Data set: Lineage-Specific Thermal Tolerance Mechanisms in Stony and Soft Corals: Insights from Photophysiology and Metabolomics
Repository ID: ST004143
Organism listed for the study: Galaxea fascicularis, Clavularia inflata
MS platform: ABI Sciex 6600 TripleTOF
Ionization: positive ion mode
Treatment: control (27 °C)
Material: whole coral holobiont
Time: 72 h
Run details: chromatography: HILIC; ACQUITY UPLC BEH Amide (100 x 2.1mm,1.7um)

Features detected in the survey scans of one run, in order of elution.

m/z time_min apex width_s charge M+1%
141.066 4.49 1.0e7 3 1 5
115.087 4.49 2.9e6 4 - -
143.036 4.50 5.6e6 73 - -
84.081 4.50 3.7e6 3 - -
119.090 4.51 7.1e6 3 - -
301.212 4.51 3.2e6 4 - -
273.192 4.51 2.0e6 5 - -
202.155 4.51 2.0e6 5 - -
154.084 4.51 1.3e6 3 - -
267.037 4.51 1.2e6 21 - -
226.092 4.52 1.6e7 4 1 14
182.058 4.52 1.3e7 4 - -
242.070 4.52 1.3e7 5 1 12
145.099 4.52 6.6e6 5 - -
297.177 4.52 4.0e6 3 - -
325.152 4.52 2.8e6 3 - -
384.082 4.52 2.7e6 5 1 22
283.096 4.52 2.6e6 4 - -
244.103 4.52 2.4e6 5 - -
369.187 4.52 1.9e6 2 - -
102.055 4.52 1.8e6 5 - -
368.104 4.52 1.7e6 4 - -
298.223 4.52 1.6e6 3 - -
239.019 4.52 1.4e6 29 - -
323.194 4.52 1.3e6 3 - -
140.068 4.53 6.2e6 3 - -
200.077 4.53 5.6e6 4 1 11
77.042 4.53 3.3e6 5 - -
267.119 4.53 3.2e6 5 1 25
257.147 4.53 1.5e6 3 - -
156.042 4.53 1.4e6 3 - -
259.165 4.53 1.2e6 4 - -
241.103 4.53 1.2e6 3 - -
249.181 4.53 1.1e6 3 - -
84.081 4.54 7.2e6 5 1 5
216.054 4.54 4.7e6 3 - -
235.165 4.54 2.8e6 3 - -
262.038 4.55 3.8e6 5 1 11
223.041 4.55 3.5e6 48 - -
412.353 4.55 2.5e6 4 - -
146.081 4.57 5.6e6 4 - -
182.066 4.57 1.5e6 15 - -
298.978 4.57 1.3e6 26 - -
284.047 4.58 7.3e6 21 1 32
144.033 4.58 7.0e6 67 - -
307.063 4.58 6.4e6 20 1 33
126.022 4.58 6.3e6 14 - -
160.046 4.58 4.4e6 30 - -
247.202 4.58 3.9e6 7 1 16
322.990 4.58 3.1e6 28 1 21
176.092 4.58 2.5e6 4 - -
240.987 4.58 2.4e6 16 1 20
397.161 4.58 2.3e6 7 1 21
258.998 4.58 2.1e6 22 - -
340.988 4.58 2.0e6 22 - -
267.049 4.58 1.6e6 24 - -
283.000 4.58 1.4e6 20 - -
78.037 4.58 1.3e6 3 - -
101.009 4.58 1.2e6 27 - -
243.037 4.58 1.1e6 22 - -
282.014 4.59 1.4e7 21 1 20
158.012 4.59 1.3e7 31 - -
183.062 4.59 1.0e7 74 - -
323.040 4.59 4.9e6 19 - -
300.024 4.59 3.3e6 24 1 28
97.991 4.59 2.9e6 66 - -
281.030 4.59 2.8e6 24 - -
383.145 4.59 2.7e6 5 1 18
440.003 4.59 2.4e6 19 1 27
433.182 4.59 2.4e6 5 1 22
424.025 4.59 2.1e6 20 - -
116.986 4.59 1.9e6 28 - -
185.059 4.59 1.5e6 70 - -
224.025 4.59 1.5e6 20 - -
199.039 4.59 1.4e6 23 - -
382.015 4.59 1.4e6 23 - -
139.018 4.59 1.2e6 32 - -
425.027 4.59 1.1e6 13 - -
265.052 4.60 5.1e6 24 - -
256.965 4.60 3.5e6 18 - -
297.185 4.60 3.0e6 8 1 20
258.014 4.60 2.3e6 27 1 27
143.995 4.60 1.8e6 27 - -
268.033 4.60 1.5e6 9 - -
292.049 4.60 1.4e6 4 - -
82.998 4.60 1.2e6 14 - -
339.018 4.60 1.2e6 21 - -
297.991 4.61 6.5e6 23 - -
266.036 4.61 4.7e6 21 - -
197.992 4.61 3.7e6 30 - -
398.977 4.61 2.6e6 21 - -
382.999 4.61 2.4e6 21 1 34
125.028 4.61 2.2e6 9 - -
184.046 4.61 1.5e6 29 - -
225.039 4.61 1.3e6 30 - -
244.033 4.61 1.2e6 22 - -
125.025 4.62 5.7e6 17 1 10
242.036 4.62 4.1e6 23 - -
338.968 4.63 1.4e6 29 - -
274.975 4.64 1.7e6 24 - -
266.053 4.64 1.5e6 21 - -
143.039 4.64 1.3e6 67 - -
414.955 4.64 1.2e6 19 - -
104.103 4.65 9.6e6 8 - -
240.003 4.65 5.9e6 27 1 15
166.055 4.65 2.5e6 77 - -
152.071 4.65 1.2e6 5 - -
179.005 4.67 1.3e7 3 1 5
182.079 4.67 5.5e6 3 - -
242.087 4.67 4.2e6 4 - -
258.065 4.67 3.7e6 4 - -
263.197 4.67 2.5e6 3 - -
283.114 4.67 1.4e6 3 - -
86.097 4.67 1.2e6 20 - -
142.086 4.68 3.7e6 3 - -
200.026 4.68 2.3e6 28 - -
160.090 4.69 1.6e6 3 - -
98.097 4.69 1.5e6 4 - -
185.021 4.69 1.2e6 19 - -
116.107 4.70 1.3e7 9 - -
272.197 4.70 3.2e6 4 - -
398.374 4.70 1.3e6 13 - -
255.981 4.72 1.3e6 26 - -
115.087 4.74 4.6e6 3 - -
97.076 4.75 2.5e6 7 - -
405.150 4.75 1.8e6 5 - -
177.066 4.76 1.3e6 6 - -
126.078 4.78 3.7e6 6 - -
192.123 4.78 1.3e6 8 - -
88.076 4.79 3.1e6 5 - -
221.124 4.79 3.0e6 4 - -
125.071 4.79 1.3e6 9 - -
115.087 4.80 8.1e6 4 1 8
204.123 4.80 3.4e6 3 - -
220.129 4.80 1.5e6 4 - -
148.097 4.81 4.0e6 7 - -
169.061 4.81 1.1e6 3 - -
219.145 4.82 4.3e6 2 - -
156.032 4.82 2.6e6 2 - -
201.123 4.82 2.2e6 3 - -
160.119 4.84 3.7e6 9 - -
190.107 4.84 2.6e6 3 - -
155.129 4.84 2.3e6 5 - -
200.051 4.84 2.2e6 3 - -
182.074 4.84 2.0e6 6 - -
357.142 4.85 9.3e6 11 - -
343.174 4.85 5.3e6 4 - -
402.260 4.86 3.9e6 3 - -
413.177 4.86 3.5e6 3 - -
82.065 4.86 1.7e6 9 - -
79.797 4.88 1.5e6 5 - -
258.065 4.89 1.3e7 7 - -
283.114 4.89 6.9e6 5 - -
299.091 4.89 4.4e6 5 - -
796.455 4.89 3.5e6 3 - -
276.075 4.89 2.7e6 5 - -
401.177 4.90 1.6e7 5 1 23
102.055 4.90 1.1e7 9 - -
409.716 4.90 1.1e7 3 2 44
417.154 4.90 9.5e6 6 1 17
260.098 4.90 7.6e6 5 - -
417.705 4.90 6.0e6 5 - -
648.350 4.90 3.8e6 3 - -
576.794 4.90 3.3e6 5 2 71
497.751 4.90 3.2e6 4 - -
251.625 4.90 2.8e6 4 - -
489.261 4.91 5.0e6 3 2 66
568.806 4.91 3.0e6 3 - -
659.345 4.91 2.9e6 5 - -
333.202 4.92 1.3e7 5 1 21
560.267 4.92 3.8e6 5 - -
355.184 4.92 3.7e6 5 - -
143.036 4.92 2.3e6 13 - -
100.039 4.92 1.2e6 9 - -
112.076 4.94 3.8e6 13 - -
158.081 4.95 2.5e6 9 - -
155.129 4.95 2.2e6 7 - -
549.219 4.95 2.0e6 11 - -
84.081 4.95 1.5e6 9 - -
145.105 4.95 1.4e6 13 - -
540.219 4.96 4.7e6 13 - -
303.191 4.96 3.6e6 8 - -
132.102 4.98 2.4e6 12 - -
160.120 4.99 3.4e6 7 - -
115.095 4.99 2.1e6 14 - -
160.150 4.99 1.9e6 10 - -
160.143 4.99 1.7e6 6 - -
325.173 4.99 1.2e6 7 - -
156.113 5.00 7.3e6 5 - -
142.086 5.00 2.9e6 15 - -
111.092 5.00 1.8e6 9 - -
290.219 5.00 1.3e6 7 - -
447.198 5.00 1.1e6 10 - -
244.049 5.01 4.0e6 5 - -
160.070 5.01 3.1e6 9 - -
113.107 5.01 2.3e6 6 - -
101.035 5.01 1.4e6 12 - -
144.102 5.02 1.5e7 13 - -
128.071 5.02 7.9e6 9 - -
228.072 5.02 4.8e6 7 - -
